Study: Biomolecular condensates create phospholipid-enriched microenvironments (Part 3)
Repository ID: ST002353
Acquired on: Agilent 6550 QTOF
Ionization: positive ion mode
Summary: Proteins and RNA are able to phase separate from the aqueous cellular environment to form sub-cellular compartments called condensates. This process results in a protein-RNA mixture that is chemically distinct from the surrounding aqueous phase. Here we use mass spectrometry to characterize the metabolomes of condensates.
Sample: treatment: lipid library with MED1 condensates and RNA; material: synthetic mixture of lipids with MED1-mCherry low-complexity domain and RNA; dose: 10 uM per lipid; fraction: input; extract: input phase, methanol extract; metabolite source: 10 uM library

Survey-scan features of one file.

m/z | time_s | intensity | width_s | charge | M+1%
181.086 | 1565 | 8.6e3 | 19 | - | -
150.027 | 1565 | 8.4e3 | 7 | - | -
177.088 | 1566 | 3.5e4 | 33 | - | -
163.040 | 1566 | 3.4e4 | 17 | - | -
342.227 | 1566 | 2.8e4 | 17 | - | -
205.087 | 1566 | 2.4e4 | 17 | - | -
153.091 | 1566 | 1.7e4 | 19 | - | -
253.178 | 1566 | 1.5e4 | 17 | - | -
109.101 | 1566 | 1.4e4 | 17 | - | -
253.216 | 1566 | 1.4e4 | 17 | - | -
357.247 | 1566 | 1.4e4 | 10 | - | -
275.237 | 1566 | 1.4e4 | 17 | - | -
236.098 | 1566 | 1.3e4 | 17 | - | -
195.175 | 1566 | 1.3e4 | 14 | - | -
251.129 | 1566 | 1.2e4 | 17 | - | -
275.256 | 1566 | 1.2e4 | 17 | - | -
275.166 | 1566 | 1.2e4 | 19 | - | -
181.159 | 1566 | 1.2e4 | 18 | - | -
281.249 | 1566 | 1.1e4 | 18 | - | -
197.119 | 1566 | 1.1e4 | 14 | - | -
121.064 | 1566 | 9.8e3 | 17 | - | -
239.233 | 1566 | 9.6e3 | 17 | - | -
217.159 | 1566 | 9.1e3 | 19 | - | -
292.275 | 1566 | 9.1e3 | 17 | - | -
241.180 | 1566 | 8.9e3 | 14 | - | -
210.157 | 1566 | 8.8e3 | 14 | - | -
266.257 | 1566 | 8.3e3 | 12 | - | -
280.197 | 1566 | 7.7e3 | 18 | - | -
162.094 | 1567 | 3.4e4 | 8 | - | -
295.098 | 1567 | 3.2e4 | 8 | - | -
328.206 | 1567 | 2.6e4 | 8 | - | -
344.109 | 1567 | 2.5e4 | 8 | - | -
213.143 | 1567 | 2.4e4 | 8 | - | -
323.179 | 1567 | 2.4e4 | 8 | - | -
220.136 | 1567 | 2.3e4 | 8 | - | -
255.153 | 1567 | 2.0e4 | 8 | - | -
197.075 | 1567 | 1.9e4 | 8 | - | -
95.080 | 1567 | 1.8e4 | 8 | - | -
171.096 | 1567 | 1.7e4 | 8 | - | -
207.169 | 1567 | 1.6e4 | 8 | - | -
289.242 | 1567 | 1.5e4 | 8 | - | -
247.200 | 1567 | 1.5e4 | 8 | - | -
132.060 | 1567 | 1.4e4 | 8 | - | -
201.082 | 1567 | 1.3e4 | 8 | - | -
261.215 | 1567 | 1.2e4 | 8 | - | -
167.101 | 1567 | 1.2e4 | 8 | - | -
228.226 | 1567 | 1.0e4 | 8 | - | -
179.137 | 1567 | 9.4e3 | 8 | - | -
247.088 | 1567 | 9.1e3 | 8 | - | -
185.112 | 1567 | 8.4e3 | 8 | - | -
255.188 | 1567 | 8.0e3 | 8 | - | -
167.137 | 1567 | 7.5e3 | 8 | - | -
57.065 | 1567 | 6.4e3 | 8 | - | -
267.124 | 1569 | 3.9e4 | 17 | - | -
141.092 | 1569 | 3.8e4 | 18 | - | -
215.129 | 1569 | 3.8e4 | 17 | - | -
296.218 | 1569 | 3.6e4 | 18 | - | -
204.114 | 1569 | 3.5e4 | 17 | - | -
299.163 | 1569 | 3.5e4 | 17 | - | -
195.102 | 1569 | 3.4e4 | 18 | - | -
328.213 | 1569 | 3.0e4 | 17 | - | -
285.171 | 1569 | 2.9e4 | 17 | - | -
227.160 | 1569 | 2.9e4 | 17 | - | -
333.168 | 1569 | 2.8e4 | 17 | - | -
138.092 | 1569 | 2.7e4 | 21 | - | -
323.186 | 1569 | 2.5e4 | 17 | - | -
291.267 | 1569 | 2.5e4 | 17 | - | -
213.149 | 1569 | 2.5e4 | 17 | - | -
255.159 | 1569 | 2.2e4 | 17 | - | -
255.233 | 1569 | 2.2e4 | 17 | - | -
303.201 | 1569 | 2.0e4 | 17 | - | -
267.195 | 1569 | 2.0e4 | 17 | - | -
259.200 | 1569 | 2.0e4 | 14 | - | -
187.097 | 1569 | 2.0e4 | 18 | - | -
123.045 | 1569 | 1.9e4 | 17 | - | -
273.221 | 1569 | 1.7e4 | 10 | - | -
211.098 | 1569 | 1.6e4 | 17 | - | -
171.102 | 1569 | 1.6e4 | 16 | - | -
279.269 | 1569 | 1.5e4 | 17 | - | -
289.249 | 1569 | 1.5e4 | 17 | - | -
282.245 | 1569 | 1.4e4 | 18 | - | -
340.215 | 1569 | 1.4e4 | 14 | - | -
229.088 | 1569 | 1.3e4 | 13 | - | -
173.090 | 1569 | 1.2e4 | 34 | - | -
265.215 | 1569 | 1.2e4 | 14 | - | -
268.228 | 1569 | 1.1e4 | 17 | - | -
313.147 | 1569 | 1.0e4 | 14 | - | -
243.173 | 1569 | 1.0e4 | 13 | - | -
111.081 | 1569 | 1.0e4 | 15 | - | -
102.092 | 1569 | 9.2e3 | 21 | - | -
643.167 | 1569 | 9.0e3 | 33 | - | -
143.107 | 1569 | 9.0e3 | 16 | - | -
255.194 | 1569 | 8.6e3 | 17 | - | -
157.088 | 1569 | 8.6e3 | 16 | - | -
101.060 | 1569 | 8.2e3 | 16 | - | -
143.081 | 1569 | 8.0e3 | 13 | - | -
267.268 | 1569 | 7.6e3 | 16 | - | -
317.057 | 1569 | 7.4e3 | 28 | - | -
123.117 | 1569 | 7.4e3 | 15 | - | -
181.050 | 1570 | 2.5e4 | 17 | - | -
314.097 | 1570 | 1.8e4 | 14 | - | -
181.123 | 1570 | 1.5e4 | 17 | - | -
283.266 | 1570 | 1.4e4 | 16 | - | -
281.175 | 1570 | 1.3e4 | 17 | - | -
256.191 | 1570 | 1.3e4 | 19 | - | -
109.066 | 1570 | 1.0e4 | 14 | - | -
331.188 | 1570 | 9.6e3 | 14 | - | -
250.188 | 1570 | 9.3e3 | 19 | - | -
215.163 | 1570 | 8.8e3 | 18 | - | -
327.079 | 1570 | 8.4e3 | 6 | - | -
268.163 | 1570 | 8.1e3 | 18 | - | -
193.159 | 1570 | 7.7e3 | 6 | - | -
105.034 | 1570 | 7.3e3 | 9 | - | -
347.183 | 1571 | 3.0e4 | 14 | - | -
341.198 | 1571 | 2.2e4 | 17 | - | -
306.131 | 1571 | 1.8e4 | 16 | - | -
287.237 | 1571 | 1.8e4 | 17 | - | -
127.076 | 1571 | 1.7e4 | 18 | - | -
195.138 | 1571 | 1.7e4 | 19 | - | -
261.222 | 1571 | 1.4e4 | 18 | - | -
247.206 | 1571 | 1.4e4 | 19 | - | -
233.191 | 1571 | 1.3e4 | 18 | - | -
211.133 | 1571 | 1.3e4 | 17 | - | -
137.097 | 1571 | 9.6e3 | 17 | - | -
218.140 | 1571 | 7.2e3 | 13 | - | -
265.253 | 1572 | 3.5e4 | 17 | - | -
261.109 | 1572 | 3.0e4 | 16 | - | -
239.128 | 1572 | 2.4e4 | 16 | - | -
207.175 | 1572 | 1.8e4 | 18 | - | -
261.242 | 1572 | 1.6e4 | 14 | - | -
175.112 | 1572 | 1.6e4 | 17 | - | -
210.121 | 1572 | 1.5e4 | 16 | - | -
247.227 | 1572 | 1.5e4 | 14 | - | -
132.066 | 1572 | 1.4e4 | 17 | - | -
358.224 | 1572 | 1.4e4 | 14 | - | -
163.111 | 1572 | 1.3e4 | 17 | - | -
179.107 | 1572 | 1.3e4 | 16 | - | -
266.184 | 1572 | 1.2e4 | 14 | - | -
264.243 | 1572 | 1.0e4 | 13 | - | -
133.051 | 1572 | 9.4e3 | 17 | - | -
139.112 | 1572 | 8.1e3 | 5 | - | -
227.201 | 1573 | 2.6e4 | 17 | - | -
269.248 | 1573 | 2.0e4 | 17 | - | -
240.167 | 1573 | 1.3e4 | 18 | - | -
123.081 | 1573 | 1.2e4 | 20 | - | -
233.155 | 1573 | 1.1e4 | 18 | - | -
207.103 | 1573 | 7.7e3 | 16 | - | -
155.071 | 1574 | 3.3e4 | 18 | - | -
107.049 | 1574 | 3.1e4 | 17 | - | -
174.077 | 1574 | 3.1e4 | 16 | - | -
214.091 | 1574 | 1.7e4 | 17 | - | -
155.107 | 1574 | 1.7e4 | 14 | - | -
201.087 | 1574 | 1.5e4 | 30 | - | -
242.177 | 1574 | 1.4e4 | 14 | - | -
292.199 | 1574 | 1.4e4 | 17 | - | -
99.044 | 1574 | 1.1e4 | 18 | - | -
267.231 | 1574 | 1.1e4 | 17 | - | -
170.090 | 1574 | 9.6e3 | 14 | - | -
344.213 | 1574 | 8.5e3 | 6 | - | -
356.244 | 1581 | 3.6e4 | 22 | - | -
107.050 | 1581 | 3.3e4 | 22 | - | -
210.194 | 1581 | 2.2e4 | 22 | - | -
227.129 | 1581 | 1.3e4 | 11 | - | -
278.264 | 1581 | 9.7e3 | 40 | - | -
324.216 | 1581 | 9.5e3 | 12 | - | -
296.218 | 1582 | 3.6e4 | 22 | 1 | 25
224.130 | 1582 | 3.4e4 | 22 | - | -
181.050 | 1582 | 2.5e4 | 22 | - | -
303.201 | 1582 | 2.2e4 | 22 | - | -
273.221 | 1582 | 1.6e4 | 22 | - | -
185.155 | 1582 | 1.4e4 | 22 | - | -
201.113 | 1582 | 1.3e4 | 22 | - | -
264.244 | 1582 | 1.2e4 | 21 | - | -
281.250 | 1582 | 1.1e4 | 22 | - | -
241.179 | 1582 | 9.4e3 | 8 | - | -
121.051 | 1582 | 8.5e3 | 12 | - | -
153.056 | 1582 | 8.3e3 | 10 | - | -
299.163 | 1583 | 3.2e4 | 22 | - | -
333.168 | 1583 | 2.9e4 | 22 | - | -
46.065 | 1583 | 2.8e4 | 22 | - | -
227.202 | 1583 | 2.6e4 | 22 | - | -
213.149 | 1583 | 2.5e4 | 22 | - | -
314.097 | 1583 | 1.7e4 | 22 | - | -
181.123 | 1583 | 1.5e4 | 22 | - | -
179.107 | 1583 | 1.4e4 | 22 | - | -
266.184 | 1583 | 1.2e4 | 22 | - | -
303.269 | 1583 | 9.4e3 | 4 | - | -
166.095 | 1583 | 7.8e3 | 7 | - | -
347.184 | 1584 | 3.0e4 | 22 | - | -
138.092 | 1584 | 2.6e4 | 22 | - | -
269.248 | 1584 | 2.0e4 | 22 | - | -
247.207 | 1584 | 1.4e4 | 22 | - | -
270.176 | 1584 | 1.3e4 | 22 | - | -
249.147 | 1584 | 1.2e4 | 22 | - | -
339.227 | 1584 | 1.1e4 | 32 | - | -
255.195 | 1584 | 9.4e3 | 12 | - | -
167.144 | 1584 | 8.1e3 | 7 | - | -
249.186 | 1587 | 4.1e4 | 22 | - | -
163.076 | 1587 | 2.5e4 | 22 | - | -
270.207 | 1587 | 2.2e4 | 22 | - | -
183.102 | 1587 | 2.2e4 | 22 | - | -
195.139 | 1587 | 1.9e4 | 22 | - | -
193.123 | 1587 | 1.9e4 | 22 | - | -
358.225 | 1587 | 1.5e4 | 22 | - | -
242.177 | 1587 | 1.4e4 | 22 | - | -
177.128 | 1587 | 1.3e4 | 22 | - | -
229.089 | 1587 | 1.2e4 | 22 | - | -
275.257 | 1587 | 1.2e4 | 21 | - | -
211.170 | 1587 | 1.2e4 | 22 | - | -
243.169 | 1587 | 9.2e3 | 21 | - | -
210.157 | 1587 | 8.9e3 | 12 | - | -
239.128 | 1588 | 2.5e4 | 21 | - | -
323.186 | 1588 | 2.4e4 | 22 | - | -
315.153 | 1588 | 2.2e4 | 22 | - | -
171.139 | 1588 | 1.9e4 | 22 | - | -
279.269 | 1588 | 1.6e4 | 22 | - | -
258.178 | 1588 | 1.5e4 | 22 | - | -
250.113 | 1588 | 1.2e4 | 22 | - | -
353.237 | 1588 | 1.2e4 | 22 | - | -
163.112 | 1588 | 1.1e4 | 22 | - | -
279.230 | 1588 | 1.1e4 | 22 | - | -
261.186 | 1588 | 1.0e4 | 22 | - | -
211.206 | 1588 | 1.0e4 | 22 | - | -
269.209 | 1588 | 9.7e3 | 12 | - | -
170.090 | 1588 | 9.3e3 | 4 | - | -
181.086 | 1588 | 8.1e3 | 11 | - | -
323.136 | 1589 | 3.2e4 | 22 | - | -
205.160 | 1589 | 2.3e4 | 22 | - | -
219.104 | 1589 | 1.9e4 | 22 | - | -
313.147 | 1589 | 1.0e4 | 22 | - | -
233.155 | 1589 | 1.0e4 | 12 | - | -
229.180 | 1589 | 9.1e3 | 5 | - | -
297.226 | 1589 | 8.3e3 | 9 | - | -
261.110 | 1590 | 3.3e4 | 22 | - | -
203.141 | 1590 | 2.5e4 | 22 | - | -
171.102 | 1590 | 1.8e4 | 22 | - | -
251.129 | 1590 | 1.3e4 | 22 | - | -
143.107 | 1590 | 1.1e4 | 22 | - | -
327.208 | 1591 | 3.3e4 | 22 | - | -
285.171 | 1591 | 2.8e4 | 22 | - | -
191.107 | 1591 | 2.4e4 | 22 | - | -
213.186 | 1591 | 2.0e4 | 22 | - | -
239.234 | 1591 | 9.1e3 | 12 | - | -
250.189 | 1591 | 8.6e3 | 11 | - | -
215.129 | 1592 | 4.0e4 | 22 | - | -
269.175 | 1592 | 3.8e4 | 22 | - | -
177.089 | 1592 | 3.7e4 | 22 | - | -
174.077 | 1592 | 3.6e4 | 22 | - | -
155.071 | 1592 | 3.3e4 | 22 | - | -
227.161 | 1592 | 2.9e4 | 22 | - | -
342.228 | 1592 | 2.6e4 | 22 | - | -
247.131 | 1592 | 2.5e4 | 22 | - | -
241.217 | 1592 | 2.4e4 | 22 | - | -
420.332 | 1592 | 2.1e4 | 32 | - | -
259.200 | 1592 | 1.8e4 | 15 | - | -
261.222 | 1592 | 1.6e4 | 22 | - | -
275.238 | 1592 | 1.3e4 | 29 | - | -
281.176 | 1592 | 1.3e4 | 22 | - | -
232.156 | 1592 | 1.1e4 | 22 | - | -
281.211 | 1592 | 1.0e4 | 22 | - | -
327.079 | 1592 | 9.8e3 | 18 | - | -
159.103 | 1592 | 9.7e3 | 21 | - | -
271.200 | 1594 | 1.0e4 | 8 | - | -
205.087 | 1595 | 2.4e4 | 22 | - | -
197.082 | 1595 | 2.2e4 | 22 | - | -
175.112 | 1595 | 1.9e4 | 22 | - | -
261.242 | 1595 | 1.8e4 | 22 | - | -
187.073 | 1595 | 1.7e4 | 22 | - | -
291.230 | 1595 | 1.5e4 | 22 | - | -
256.192 | 1595 | 1.3e4 | 22 | - | -
197.118 | 1595 | 9.6e3 | 15 | - | -
122.097 | 1595 | 9.0e3 | 15 | - | -
97.066 | 1595 | 8.8e3 | 8 | - | -
163.040 | 1596 | 3.4e4 | 22 | - | -
162.100 | 1596 | 3.4e4 | 22 | - | -
211.099 | 1596 | 1.7e4 | 22 | - | -
201.089 | 1596 | 1.5e4 | 22 | - | -
123.081 | 1596 | 1.3e4 | 22 | - | -
254.148 | 1596 | 1.3e4 | 22 | - | -
247.095 | 1596 | 1.2e4 | 22 | - | -
111.081 | 1596 | 1.2e4 | 15 | - | -
99.045 | 1596 | 1.1e4 | 22 | - | -
228.233 | 1596 | 1.1e4 | 22 | - | -
121.064 | 1596 | 1.0e4 | 22 | - | -
241.146 | 1596 | 9.8e3 | 22 | - | -
270.144 | 1596 | 9.7e3 | 7 | - | -
323.242 | 1596 | 9.7e3 | 22 | - | -
930.190 | 1596 | 8.6e3 | 8 | - | -
346.011 | 1597 | 4.0e4 | 22 | - | -
306.131 | 1597 | 2.1e4 | 22 | - | -
236.098 | 1597 | 1.7e4 | 22 | - | -
213.113 | 1597 | 1.7e4 | 22 | - | -
282.245 | 1597 | 1.4e4 | 22 | - | -
195.175 | 1597 | 1.3e4 | 22 | - | -
167.108 | 1597 | 1.3e4 | 22 | - | -
247.169 | 1597 | 1.0e4 | 22 | - | -
137.097 | 1597 | 9.5e3 | 22 | - | -
191.144 | 1597 | 9.2e3 | 22 | - | -
344.210 | 1597 | 8.9e3 | 14 | - | -
217.159 | 1597 | 8.7e3 | 21 | - | -
341.198 | 1598 | 2.2e4 | 22 | - | -
199.170 | 1598 | 2.0e4 | 22 | - | -
214.091 | 1598 | 1.7e4 | 22 | - | -
283.266 | 1598 | 1.4e4 | 17 | - | -
179.144 | 1598 | 1.2e4 | 22 | - | -
181.160 | 1598 | 1.2e4 | 22 | - | -
190.108 | 1598 | 9.2e3 | 21 | - | -
141.092 | 1600 | 3.8e4 | 22 | - | -
137.061 | 1600 | 3.1e4 | 22 | - | -
313.194 | 1600 | 2.7e4 | 22 | - | -
189.089 | 1600 | 2.4e4 | 22 | - | -
291.267 | 1600 | 2.4e4 | 22 | - | -
132.066 | 1600 | 1.8e4 | 22 | - | -
109.102 | 1600 | 1.7e4 | 22 | - | -
289.249 | 1600 | 1.6e4 | 22 | - | -
239.199 | 1600 | 1.6e4 | 22 | - | -
253.216 | 1600 | 1.3e4 | 22 | - | -
199.097 | 1600 | 1.2e4 | 22 | - | -
303.269 | 1600 | 1.0e4 | 14 | - | -
177.057 | 1600 | 9.8e3 | 22 | - | -
324.217 | 1600 | 9.3e3 | 7 | - | -
179.071 | 1601 | 1.8e4 | 22 | - | -
102.092 | 1601 | 1.2e4 | 14 | - | -
143.081 | 1601 | 1.1e4 | 14 | - | -
233.155 | 1601 | 1.0e4 | 6 | - | -
269.209 | 1601 | 9.9e3 | 6 | - | -
249.215 | 1604 | 3.8e4 | 14 | - | -
204.109 | 1604 | 3.2e4 | 14 | - | -
338.228 | 1604 | 3.1e4 | 14 | - | -
331.049 | 1604 | 3.0e4 | 14 | - | -
299.156 | 1604 | 2.9e4 | 14 | - | -
356.238 | 1604 | 2.8e4 | 14 | - | -
341.192 | 1604 | 2.2e4 | 14 | - | -
193.116 | 1604 | 1.7e4 | 14 | - | -
210.115 | 1604 | 1.7e4 | 14 | - | -
292.193 | 1604 | 1.5e4 | 14 | - | -
239.193 | 1604 | 1.4e4 | 14 | - | -
249.140 | 1604 | 1.1e4 | 14 | - | -
250.107 | 1604 | 1.1e4 | 13 | - | -
386.249 | 1604 | 1.0e4 | 14 | - | -
271.198 | 1604 | 9.4e3 | 6 | - | -
316.078 | 1605 | 3.4e4 | 14 | - | -
155.065 | 1605 | 3.1e4 | 14 | - | -
138.086 | 1605 | 2.8e4 | 14 | - | -
344.109 | 1605 | 2.5e4 | 14 | - | -
342.221 | 1605 | 2.5e4 | 14 | - | -
205.080 | 1605 | 2.4e4 | 14 | - | -
213.179 | 1605 | 2.1e4 | 14 | - | -
270.200 | 1605 | 1.9e4 | 14 | - | -
171.096 | 1605 | 1.8e4 | 14 | - | -
289.243 | 1605 | 1.6e4 | 14 | - | -
155.101 | 1605 | 1.6e4 | 14 | - | -
242.170 | 1605 | 1.4e4 | 14 | - | -
181.117 | 1605 | 1.4e4 | 14 | - | -
217.115 | 1605 | 1.2e4 | 14 | - | -
254.141 | 1605 | 1.2e4 | 14 | - | -
336.233 | 1605 | 1.1e4 | 14 | - | -
275.250 | 1605 | 1.1e4 | 13 | - | -
346.011 | 1607 | 4.0e4 | 6 | - | -
195.103 | 1607 | 3.4e4 | 6 | - | -
224.129 | 1607 | 3.2e4 | 6 | - | -
162.100 | 1607 | 3.1e4 | 6 | - | -
265.254 | 1607 | 3.0e4 | 6 | - | -
338.234 | 1607 | 2.8e4 | 6 | - | -
322.239 | 1607 | 2.7e4 | 6 | - | -
239.128 | 1607 | 2.4e4 | 6 | - | -
181.051 | 1607 | 2.4e4 | 6 | - | -
323.186 | 1607 | 2.3e4 | 6 | - | -
187.097 | 1607 | 2.1e4 | 6 | - | -
210.122 | 1607 | 1.8e4 | 6 | - | -
269.248 | 1607 | 1.7e4 | 6 | - | -
179.071 | 1607 | 1.7e4 | 6 | - | -
261.243 | 1607 | 1.6e4 | 6 | - | -
213.113 | 1607 | 1.6e4 | 6 | - | -
109.102 | 1607 | 1.5e4 | 6 | - | -
280.164 | 1607 | 1.4e4 | 6 | - | -
287.237 | 1607 | 1.4e4 | 6 | - | -
185.155 | 1607 | 1.3e4 | 6 | - | -
265.215 | 1607 | 1.2e4 | 6 | - | -
266.184 | 1607 | 1.2e4 | 6 | - | -
270.176 | 1607 | 1.2e4 | 6 | - | -
275.166 | 1607 | 1.1e4 | 6 | - | -
267.232 | 1607 | 1.1e4 | 6 | - | -
211.170 | 1607 | 1.0e4 | 6 | - | -
143.081 | 1607 | 1.0e4 | 6 | - | -
179.144 | 1607 | 1.0e4 | 6 | - | -
281.211 | 1607 | 9.8e3 | 6 | - | -
107.044 | 1608 | 3.4e4 | 14 | - | -
265.247 | 1608 | 3.3e4 | 14 | - | -
195.096 | 1608 | 3.1e4 | 14 | - | -
224.123 | 1608 | 3.1e4 | 14 | - | -
285.164 | 1608 | 2.8e4 | 14 | - | -
331.095 | 1608 | 2.7e4 | 14 | - | -
220.136 | 1608 | 2.6e4 | 14 | - | -
181.044 | 1608 | 2.3e4 | 14 | - | -
205.153 | 1608 | 2.3e4 | 14 | - | -
183.096 | 1608 | 2.3e4 | 14 | - | -
255.227 | 1608 | 2.2e4 | 14 | - | -
267.188 | 1608 | 2.1e4 | 14 | - | -
207.168 | 1608 | 1.8e4 | 14 | - | -
